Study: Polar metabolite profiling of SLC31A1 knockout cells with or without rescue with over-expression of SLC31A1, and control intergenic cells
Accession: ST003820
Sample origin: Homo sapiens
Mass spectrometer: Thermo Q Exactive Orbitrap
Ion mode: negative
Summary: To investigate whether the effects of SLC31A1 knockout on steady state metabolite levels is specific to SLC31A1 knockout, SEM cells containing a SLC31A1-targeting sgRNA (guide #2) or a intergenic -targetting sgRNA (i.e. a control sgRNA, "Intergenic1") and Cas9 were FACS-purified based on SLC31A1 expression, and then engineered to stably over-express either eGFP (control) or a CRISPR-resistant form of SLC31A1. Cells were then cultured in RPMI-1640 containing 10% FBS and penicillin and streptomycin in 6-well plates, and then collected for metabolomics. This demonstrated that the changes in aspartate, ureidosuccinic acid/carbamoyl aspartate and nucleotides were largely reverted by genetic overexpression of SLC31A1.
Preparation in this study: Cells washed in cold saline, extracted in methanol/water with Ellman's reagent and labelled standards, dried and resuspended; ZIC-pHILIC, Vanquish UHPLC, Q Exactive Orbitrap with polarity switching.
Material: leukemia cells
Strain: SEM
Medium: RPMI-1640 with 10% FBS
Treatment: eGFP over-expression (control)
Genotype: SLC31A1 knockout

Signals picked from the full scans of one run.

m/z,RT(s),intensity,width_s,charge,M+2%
228.012,477,1.4e6,3,-,-
275.979,477,1.3e6,3,-,-
758.966,477,1.2e6,6,-,-
166.054,477,1.2e6,84,-,-
261.980,477,1.2e6,3,-,-
87.885,477,1.0e6,6,-,-
98.743,477,1.0e6,6,-,-
269.039,477,9.9e5,3,-,-
398.957,477,9.3e5,3,-,-
277.996,477,8.2e5,4,-,-
231.982,477,7.9e5,4,-,-
321.985,477,7.8e5,3,-,-
87.883,477,7.2e5,6,-,-
274.000,477,6.7e5,3,-,-
343.966,477,6.6e5,3,-,-
459.906,477,6.4e5,64,-,-
276.017,477,6.2e5,3,-,-
276.041,477,5.1e5,4,-,-
456.939,477,4.7e5,5,-,-
379.979,477,4.6e5,26,-,-
261.949,477,4.5e5,6,-,-
372.957,477,4.5e5,4,-,-
153.990,477,4.3e5,13,-,-
151.981,477,4.2e5,14,-,-
151.996,477,4.1e5,34,-,-
87.996,477,4.0e5,6,-,-
231.990,477,3.9e5,3,-,-
135.986,477,3.7e5,13,-,-
301.011,477,3.3e5,8,-,-
345.002,477,3.2e5,5,-,-
418.942,477,3.2e5,3,-,-
150.002,477,3.1e5,14,-,-
760.966,477,3.1e5,6,-,-
124.994,477,3.0e5,6,-,-
87.995,477,2.9e5,5,-,-
472.944,477,2.8e5,5,-,-
230.980,477,2.7e5,16,-,-
80.012,478,3.5e5,38,-,-
172.025,478,2.7e5,18,-,-
76.970,480,2.4e6,43,-,-
192.051,480,1.7e6,22,-,-
426.955,480,1.1e6,22,-,-
277.944,480,9.5e5,24,-,-
196.028,480,7.0e5,27,-,-
185.987,480,6.0e5,46,-,-
217.035,480,4.7e5,18,-,-
183.041,480,3.8e5,14,-,-
263.999,480,3.6e5,18,-,-
198.954,480,3.2e5,26,-,-
182.995,480,2.9e5,45,-,-
120.999,480,2.9e5,29,-,-
160.025,481,1.4e6,35,-,-
403.556,481,7.9e5,13,2,-
403.061,481,2.7e5,19,-,-
84.009,481,2.6e5,13,-,-
316.981,483,6.2e5,13,1,-
323.079,483,5.7e5,11,1,-
253.093,483,3.7e5,15,-,-
263.041,483,2.6e5,13,-,-
198.986,483,2.6e5,13,-,-
229.986,485,3.3e6,3,1,-
88.004,485,2.7e6,10,-,-
394.987,485,1.9e6,5,-,-
275.022,485,1.2e6,3,-,-
275.979,485,5.3e5,3,-,-
812.921,485,5.2e5,6,-,-
273.976,485,5.1e5,4,-,-
351.979,485,5.0e5,3,-,-
277.996,485,4.8e5,3,-,-
228.012,485,4.4e5,4,-,-
162.041,485,4.3e5,45,-,-
303.974,485,4.3e5,3,-,-
309.985,485,3.7e5,4,-,-
261.949,485,3.7e5,5,-,-
234.062,485,3.6e5,18,-,-
274.000,485,3.5e5,3,-,-
173.093,485,3.4e5,13,-,-
261.980,485,3.4e5,3,-,-
379.007,485,3.3e5,3,-,-
422.996,485,3.1e5,4,-,-
107.999,485,2.9e5,40,-,-
171.988,485,2.8e5,16,-,-
395.015,485,2.7e5,5,-,-
170.995,485,2.7e5,6,-,-
808.120,486,6.0e5,13,-,-
153.031,486,3.4e5,13,-,-
197.977,486,3.2e5,21,-,-
154.014,488,2.0e6,40,-,-
229.959,488,9.3e5,16,-,-
402.991,488,7.9e5,11,1,-
110.025,488,4.1e5,19,-,-
314.965,488,3.3e5,11,-,-
137.105,488,3.3e5,6,-,-
254.698,488,2.8e5,9,-,-
383.114,488,2.8e5,16,-,-
172.958,489,1.1e6,77,-,-
201.041,489,9.6e5,19,-,-
111.020,489,9.3e5,22,-,-
187.025,489,5.6e5,13,-,-
351.074,491,5.4e5,8,-,-
